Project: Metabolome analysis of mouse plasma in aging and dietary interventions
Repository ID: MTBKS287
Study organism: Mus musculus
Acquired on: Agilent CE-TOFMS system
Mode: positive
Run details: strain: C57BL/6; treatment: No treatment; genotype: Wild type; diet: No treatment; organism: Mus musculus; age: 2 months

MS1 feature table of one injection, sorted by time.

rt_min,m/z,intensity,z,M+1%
0.12,64.984,2.6e3,-,-
0.15,67.351,2.4e3,-,-
0.17,66.554,4.5e3,-,-
0.18,66.230,7.9e3,-,-
0.18,182.033,2.9e3,-,-
0.18,297.238,2.3e3,-,-
0.18,195.017,2.2e3,-,-
0.19,66.024,8.3e3,-,-
0.19,201.112,2.3e3,-,-
0.20,487.358,3.0e3,-,-
0.20,67.328,2.5e3,-,-
0.23,183.216,2.3e3,-,-
0.24,65.911,9.6e3,-,-
0.24,107.069,3.2e3,-,-
0.24,68.073,3.0e3,-,-
0.25,68.015,3.8e3,-,-
0.28,153.031,6.0e3,-,-
0.28,69.000,4.8e3,-,-
0.28,116.996,4.0e3,-,-
0.28,385.298,2.5e3,-,-
0.29,107.072,3.6e3,-,-
0.30,66.455,5.2e3,-,-
0.31,66.333,6.3e3,-,-
0.31,117.009,2.5e3,-,-
0.32,66.629,4.6e3,-,-
0.33,107.069,3.3e3,-,-
0.39,116.986,4.0e3,-,-
0.39,68.068,2.3e3,-,-
0.41,66.658,4.3e3,-,-
0.44,66.305,6.8e3,-,-
0.45,66.634,4.3e3,-,-
0.45,267.228,2.3e3,-,-
0.47,297.239,2.7e3,-,-
0.49,101.009,2.3e3,-,-
0.50,116.997,4.1e3,-,-
0.50,67.238,2.9e3,-,-
0.51,311.260,4.1e3,1,29
0.52,66.024,8.5e3,-,-
0.52,161.059,5.4e3,-,-
0.54,65.869,1.0e4,-,-
